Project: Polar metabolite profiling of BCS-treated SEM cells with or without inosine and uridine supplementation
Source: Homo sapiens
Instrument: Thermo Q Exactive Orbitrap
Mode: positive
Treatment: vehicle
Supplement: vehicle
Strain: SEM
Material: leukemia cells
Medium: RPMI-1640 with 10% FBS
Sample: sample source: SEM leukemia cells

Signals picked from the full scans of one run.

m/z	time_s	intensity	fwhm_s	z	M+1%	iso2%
132.138	351	5.0e5	10	-	-	-
116.103	351	3.9e5	9	-	-	-
435.938	351	3.1e5	46	-	-	-
425.287	351	2.0e5	87	-	-	-
421.959	351	1.4e5	57	-	-	-
815.463	351	7.7e4	20	-	-	-
114.055	351	7.1e4	17	-	-	-
90.659	351	6.8e4	20	-	-	-
556.441	351	6.2e4	17	-	-	-
630.048	352	1.5e5	36	-	-	-
71.939	352	1.1e5	9	-	-	-
368.264	352	9.6e4	89	-	-	-
240.152	352	8.6e4	10	-	-	-
489.361	352	7.9e4	17	-	-	-
242.222	353	2.5e5	12	-	-	-
116.057	353	2.0e5	16	-	-	-
118.122	353	2.0e5	6	-	-	-
242.158	353	1.1e5	25	-	-	-
247.088	353	8.7e4	10	-	-	-
396.198	353	8.1e4	23	-	-	-
84.508	353	7.8e4	18	-	-	-
122.120	353	7.5e4	6	-	-	-
393.149	353	6.4e4	9	-	-	-
459.989	353	5.9e4	9	-	-	-
128.143	354	5.2e5	13	-	-	-
778.515	354	2.4e5	18	-	-	-
122.080	354	1.8e5	15	-	-	-
166.107	354	1.6e5	21	-	-	-
424.363	354	1.4e5	45	-	-	-
166.123	354	1.3e5	12	-	-	-
621.439	354	1.3e5	35	-	-	-
174.128	354	1.1e5	64	-	-	-
328.109	354	1.1e5	36	-	-	-
122.049	354	9.7e4	20	-	-	-
142.086	354	6.6e4	15	-	-	-
92.989	354	6.3e4	16	-	-	-
117.068	355	6.4e5	20	-	-	-
501.390	355	3.2e5	20	1	38	-
359.253	355	2.7e5	21	-	-	-
410.373	355	1.9e5	96	-	-	-
111.055	355	1.1e5	20	-	-	-
200.184	355	1.1e5	56	-	-	-
199.144	355	8.9e4	68	-	-	-
242.175	355	7.8e4	23	-	-	-
121.081	356	9.2e5	22	-	-	-
157.097	356	3.0e5	22	-	-	-
159.149	356	1.8e5	15	-	-	-
570.457	356	1.3e5	98	-	-	-
839.912	356	1.3e5	22	-	-	-
518.257	356	1.1e5	34	-	-	-
322.294	356	1.0e5	24	-	-	-
152.047	356	9.3e4	45	-	-	-
445.177	356	9.3e4	10	-	-	-
485.394	356	8.3e4	17	-	-	-
144.102	356	7.8e4	9	-	-	-
157.170	358	5.4e5	13	-	-	-
450.933	358	4.0e5	36	-	-	-
512.042	358	2.0e5	18	-	-	-
518.369	358	1.7e5	21	1	43	-
514.314	358	1.2e5	15	-	-	-
196.133	358	9.3e4	7	-	-	-
441.946	358	8.6e4	16	-	-	-
396.394	358	6.1e4	7	-	-	-
377.325	358	6.0e4	12	-	-	-
117.102	358	5.7e4	8	-	-	-
527.435	358	5.4e4	7	-	-	-
544.015	359	3.5e5	14	-	-	-
116.077	359	2.8e5	24	-	-	-
116.061	359	2.5e5	20	-	-	-
116.083	359	2.3e5	8	-	-	-
116.081	359	2.0e5	10	-	-	-
779.518	359	1.9e5	15	-	-	-
343.259	359	1.4e5	13	-	-	-
469.399	359	1.2e5	16	-	-	-
752.513	359	1.1e5	97	-	-	-
121.087	359	1.0e5	18	-	-	-
489.361	359	8.7e4	7	-	-	-
534.379	359	8.7e4	15	-	-	-
360.257	359	5.6e4	10	-	-	-
229.154	360	3.6e5	16	-	-	-
189.123	360	1.9e5	44	-	-	-
307.113	360	1.4e5	23	-	-	-
141.139	360	1.4e5	13	-	-	-
291.252	360	7.5e4	12	-	-	-
231.134	360	7.1e4	9	-	-	-
119.078	360	7.0e4	13	-	-	-
116.076	361	5.8e5	24	-	-	-
116.080	361	1.6e5	22	-	-	-
170.096	361	1.5e5	139	-	-	-
466.907	361	1.5e5	23	-	-	-
858.894	361	1.4e5	21	-	-	-
428.384	361	1.3e5	28	-	-	-
506.257	361	1.1e5	72	-	-	-
658.509	361	6.9e4	15	-	-	-
513.046	361	6.0e4	9	-	-	-
116.039	362	3.1e5	6	-	-	-
163.111	362	1.4e5	35	-	-	-
124.039	362	8.3e4	15	-	-	-
681.482	362	7.8e4	16	-	-	-
386.162	362	7.6e4	9	-	-	-
147.076	362	7.6e4	8	-	-	-
133.079	362	7.5e4	25	-	-	-
175.148	362	6.8e4	8	-	-	-
305.268	362	6.6e4	14	-	-	-
237.169	362	6.3e4	18	-	-	-
163.133	362	6.1e4	16	-	-	-
143.154	363	3.4e5	12	-	-	-
459.975	363	2.7e5	23	1	29	-
234.076	363	2.6e5	30	-	-	-
428.083	363	2.4e5	8	-	-	-
412.389	363	1.8e5	106	-	-	-
445.382	363	1.8e5	93	-	-	-
929.986	363	1.1e5	12	-	-	-
506.348	363	1.1e5	20	-	-	-
418.948	363	9.3e4	17	-	-	-
709.491	363	8.6e4	9	-	-	-
354.248	363	7.9e4	8	-	-	-
209.154	363	7.9e4	7	-	-	-
101.071	363	6.9e4	13	-	-	-
537.192	363	5.3e4	5	-	-	-
838.911	365	4.3e5	22	-	-	-
440.942	365	3.6e5	29	-	-	-
852.887	365	3.2e5	24	1	43	41
830.906	365	1.7e5	38	-	-	-
286.248	365	1.3e5	42	-	-	-
438.220	365	1.2e5	39	-	-	-
170.129	365	1.0e5	9	-	-	-
320.078	365	9.4e4	8	-	-	-
152.107	365	9.2e4	7	-	-	-
456.917	365	9.2e4	22	-	-	-
577.413	365	7.9e4	14	-	-	-
216.086	365	7.2e4	7	-	-	-
90.659	365	7.0e4	8	-	-	-
175.090	365	5.6e4	9	-	-	-
90.091	366	7.4e5	9	-	-	-
101.107	366	2.3e5	12	-	-	-
449.337	366	8.5e4	16	-	-	-
112.087	366	8.0e4	14	-	-	-
157.134	366	6.8e4	16	-	-	-
496.938	367	1.0e5	24	-	-	-
621.439	367	7.4e4	8	-	-	-
393.290	367	7.0e4	12	-	-	-
120.044	367	5.2e4	15	-	-	-
116.103	368	3.0e5	21	-	-	-
116.106	368	1.5e5	16	-	-	-
183.061	368	7.2e4	12	-	-	-
92.990	368	7.1e4	7	-	-	-
444.379	369	5.0e5	117	-	-	-
129.139	369	2.6e5	10	-	-	-
113.107	369	2.5e5	14	-	-	-
114.128	369	1.8e5	13	-	-	-
161.165	369	1.7e5	13	-	-	-
280.175	369	1.1e5	7	-	-	-
501.002	369	1.0e5	22	-	-	-
206.077	370	3.0e5	21	-	-	-
135.092	370	2.6e5	8	-	-	-
147.092	370	2.5e5	8	-	-	-
168.149	370	2.3e5	14	-	-	-
722.508	370	2.0e5	58	-	-	-
181.028	370	1.4e5	23	-	-	-
138.091	370	1.2e5	9	-	-	-
178.134	372	5.4e5	9	-	-	-
124.024	372	3.8e5	23	-	-	-
250.165	372	1.8e5	8	-	-	-
166.051	372	1.8e5	22	-	-	-
166.071	372	7.7e4	9	-	-	-
142.123	373	2.4e5	14	-	-	-
302.243	373	1.7e5	72	-	-	-
710.996	373	1.2e5	5	-	-	-
115.123	374	4.2e5	10	-	-	-
200.176	374	1.9e5	8	-	-	-
311.036	374	1.9e5	15	-	-	-
385.073	374	1.3e5	15	-	-	-
206.139	374	1.2e5	7	-	-	-
367.005	374	9.7e4	8	-	-	-
140.002	374	9.5e4	13	-	-	-
282.083	375	9.2e5	16	-	-	-
575.129	375	3.2e5	16	-	-	-
480.115	375	2.8e5	23	-	-	-
116.036	375	2.7e5	12	-	-	-
144.048	375	2.5e5	10	-	-	-
260.113	375	1.9e5	16	-	-	-
403.084	375	1.4e5	13	-	-	-
304.150	375	1.4e5	8	-	-	-
277.102	375	1.1e5	7	-	-	-
447.054	376	5.1e5	27	-	-	-
217.118	376	3.3e5	17	-	-	-
703.011	376	2.4e5	15	-	-	-
303.081	376	2.0e5	15	-	-	-
653.103	376	1.5e5	14	-	-	-
289.175	376	1.2e5	9	-	-	-
205.082	376	1.1e5	13	-	-	-
114.055	376	1.1e5	12	-	-	-
271.042	376	8.9e4	7	-	-	-
155.010	377	4.0e5	16	-	-	-
293.097	377	3.7e5	3	-	-	-
219.097	377	3.6e5	18	-	-	-
122.071	377	3.4e5	10	-	-	-
228.086	377	3.3e5	6	-	-	-
336.165	377	2.3e5	12	-	-	-
165.087	377	2.3e5	5	-	-	-
277.055	377	1.9e5	22	-	-	-
397.073	377	1.6e5	13	-	-	-
287.062	377	1.5e5	13	-	-	-
469.036	377	1.5e5	12	-	-	-
230.113	377	1.4e5	17	-	-	-
273.038	377	1.4e5	12	-	-	-
127.050	377	1.3e5	7	-	-	-
324.092	377	1.3e5	7	-	-	-
425.092	377	1.0e5	6	-	-	-
681.029	378	2.4e5	16	-	-	-
786.163	378	2.1e5	14	-	-	-
143.118	378	1.5e5	20	-	-	-
517.097	378	1.5e5	14	-	-	-
431.079	378	1.4e5	14	-	-	-
167.081	378	1.3e5	22	-	-	-
345.165	378	1.2e5	12	-	-	-
387.089	378	1.1e5	37	-	-	-
192.123	378	1.1e5	10	-	-	-
301.031	380	7.9e5	18	-	-	-
326.084	380	3.1e5	17	-	-	-
182.077	380	2.0e5	13	-	-	-
189.196	380	1.9e5	43	-	-	-
415.082	380	1.6e5	14	-	-	-
464.092	380	1.4e5	14	-	-	-
391.086	380	9.8e4	13	-	-	-
301.052	381	7.1e5	29	-	-	-
261.144	381	6.6e5	16	-	-	-
547.127	381	5.4e5	15	1	26	-
485.070	381	5.3e5	17	-	-	-
171.076	381	3.5e5	16	-	-	-
443.103	381	3.4e5	22	-	-	-
347.058	381	3.2e5	24	-	-	-
344.133	381	2.8e5	20	-	-	-
380.144	381	2.7e5	18	-	-	-
492.096	381	2.6e5	18	-	-	-
327.032	381	2.4e5	17	-	-	-
462.091	381	2.2e5	17	-	-	-
228.098	381	1.7e5	15	-	-	-
554.115	381	1.6e5	18	-	-	-
297.134	381	1.2e5	12	-	-	-
576.132	381	9.6e4	12	-	-	-
275.087	382	6.9e5	18	-	-	-
362.180	382	5.7e5	9	-	-	-
257.077	382	5.0e5	17	-	-	-
457.303	382	4.1e5	81	-	-	-
147.121	382	3.1e5	31	-	-	-
280.074	382	2.3e5	20	-	-	-
267.047	382	1.9e5	18	-	-	-
258.108	382	1.7e5	14	-	-	-
83.085	382	1.7e5	10	-	-	-
263.186	382	1.7e5	21	-	-	-
357.080	382	1.5e5	23	-	-	-
284.133	382	1.5e5	14	-	-	-
343.005	382	1.5e5	13	-	-	-
484.074	382	1.2e5	13	-	-	-
369.078	382	1.2e5	14	-	-	-
555.112	383	6.6e5	17	1	26	-
182.048	383	3.5e5	16	-	-	-
347.097	383	3.1e5	20	-	-	-
500.082	383	2.0e5	20	-	-	-
187.071	383	2.0e5	25	-	-	-
446.058	383	2.0e5	15	-	-	-
201.087	383	1.9e5	16	-	-	-
401.070	383	1.3e5	14	-	-	-
344.227	383	1.1e5	8	-	-	-
283.086	383	1.1e5	12	-	-	-
196.060	383	1.1e5	9	-	-	-
463.088	384	8.8e5	18	-	-	-
233.065	384	7.9e5	18	-	-	-
278.123	384	5.7e5	17	-	-	-
187.108	384	3.6e5	16	-	-	-
386.169	384	3.3e5	24	-	-	-
299.037	384	2.7e5	16	-	-	-
259.044	384	2.3e5	24	-	-	-
263.053	384	1.9e5	12	-	-	-
229.082	384	1.5e5	14	-	-	-
385.156	384	1.4e5	16	-	-	-
182.092	384	1.3e5	15	-	-	-
289.072	385	8.6e5	22	-	-	-
217.082	385	6.5e5	20	-	-	-
441.102	385	6.1e5	25	-	-	-
157.061	385	3.2e5	18	-	-	-
172.061	385	3.1e5	66	-	-	-
190.107	385	3.0e5	29	-	-	-
118.065	385	2.9e5	18	-	-	-
244.081	385	2.5e5	25	-	-	-
288.076	385	2.2e5	22	-	-	-
272.076	385	2.1e5	15	-	-	-
194.048	385	1.7e5	15	-	-	-
256.092	385	1.7e5	32	-	-	-
377.088	385	1.5e5	14	-	-	-
217.034	385	1.5e5	13	-	-	-
129.055	385	1.5e5	12	-	-	-
225.039	385	1.4e5	18	-	-	-
354.102	385	1.4e5	25	-	-	-
242.065	385	1.3e5	21	-	-	-
246.062	385	9.3e4	8	-	-	-
189.087	387	1.0e6	23	-	-	-
119.049	387	9.3e5	18	-	-	-
156.074	387	9.2e5	16	-	-	-
262.092	387	8.7e5	25	-	-	-
390.120	387	4.8e5	23	-	-	-
323.108	387	3.8e5	22	-	-	-
87.044	387	3.7e5	17	-	-	-
142.096	387	3.0e5	20	-	-	-
450.170	387	2.8e5	16	-	-	-
423.092	387	2.4e5	24	-	-	-
167.034	387	2.2e5	23	-	-	-
179.034	387	2.1e5	15	-	-	-
274.103	387	1.9e5	17	-	-	-
201.051	387	1.8e5	17	-	-	-
390.138	387	1.7e5	16	-	-	-
127.039	387	1.7e5	6	-	-	-
538.005	387	1.6e5	15	-	-	-
97.028	387	1.6e5	14	-	-	-
277.102	387	1.4e5	6	-	-	-
228.050	387	1.4e5	16	-	-	-
778.514	387	1.3e5	24	-	-	-
486.124	387	1.3e5	13	-	-	-
462.161	387	1.2e5	16	-	-	-
127.076	388	9.8e5	18	-	-	-
147.044	388	9.5e5	18	1	12	62
424.088	388	9.2e5	27	-	-	-
194.102	388	6.1e5	25	-	-	-
221.113	388	4.6e5	36	-	-	-
173.081	388	4.6e5	18	-	-	-
453.173	388	4.2e5	15	-	-	-
243.049	388	4.2e5	36	-	-	-
144.096	388	4.2e5	15	-	-	-
155.034	388	3.1e5	17	-	-	-
533.131	388	3.1e5	13	-	-	-
198.089	388	3.0e5	16	-	-	-
488.140	388	2.8e5	16	-	-	-
103.039	388	2.8e5	22	-	-	-
85.028	388	2.7e5	22	-	-	-
325.123	388	2.6e5	20	-	-	-
173.044	388	2.4e5	21	-	-	-
129.064	388	2.4e5	13	-	-	-
515.120	388	2.4e5	15	-	-	-
71.013	388	2.3e5	14	-	-	-
184.060	388	2.1e5	80	-	-	-
73.028	388	2.1e5	17	-	-	-
91.054	388	2.0e5	31	-	-	-
215.054	388	1.8e5	20	-	-	-
90.018	388	1.8e5	17	-	-	-
164.092	388	1.7e5	23	-	-	-
194.113	388	1.7e5	14	-	-	-
201.039	388	1.5e5	15	-	-	-
394.170	388	1.5e5	22	-	-	-
154.050	388	1.4e5	17	-	-	-
297.081	388	1.3e5	13	-	-	-
420.318	388	1.3e5	9	-	-	-
763.598	388	1.2e5	39	-	-	-
322.294	388	1.1e5	13	-	-	-
117.077	388	9.3e4	20	-	-	-
209.044	389	5.9e5	18	1	19	-
732.552	389	5.0e5	68	-	-	-
183.029	389	4.8e5	20	-	-	-
119.034	389	4.8e5	16	-	-	-
185.044	389	2.6e5	20	-	-	-
101.023	389	2.5e5	15	-	-	-
199.060	389	1.6e5	41	-	-	-
384.295	389	1.6e5	15	-	-	-
410.129	389	1.5e5	22	-	-	-
161.092	389	1.3e5	21	-	-	-
501.389	389	1.2e5	15	-	-	-
327.103	390	8.6e5	25	1	24	-
367.049	390	5.2e5	21	-	-	-
113.023	390	4.6e5	18	-	-	-
141.018	390	4.5e5	16	-	-	-
380.155	390	3.6e5	23	-	-	-
171.076	390	3.6e5	8	-	-	-
144.102	390	3.4e5	27	-	-	-
308.133	390	3.1e5	17	-	-	-
814.461	390	2.6e5	31	1	58	-
331.137	390	2.1e5	18	-	-	-
368.099	390	2.1e5	10	-	-	-
271.061	390	1.9e5	29	-	-	-
312.114	390	1.7e5	67	-	-	-
456.182	390	1.6e5	14	-	-	-
129.091	390	1.5e5	16	-	-	-
235.081	390	1.1e5	25	-	-	-
246.001	391	7.3e5	30	-	-	-
116.067	391	2.4e5	19	-	-	-
498.167	391	2.3e5	13	-	-	-
437.092	391	2.3e5	23	-	-	-
156.102	391	2.0e5	37	-	-	-
139.039	391	1.9e5	19	-	-	-
422.337	391	1.4e5	66	-	-	-
90.091	391	9.6e4	10	-	-	-
249.108	392	1.0e6	16	1	11	-
173.092	392	9.5e5	17	-	-	-
244.129	392	3.5e5	16	-	-	-
202.082	392	3.1e5	14	-	-	-
172.133	392	2.3e5	90	-	-	-
422.129	392	1.5e5	12	-	-	-
350.326	392	1.3e5	24	-	-	-
294.116	392	1.2e5	21	-	-	-
385.128	393	4.6e5	16	-	-	-
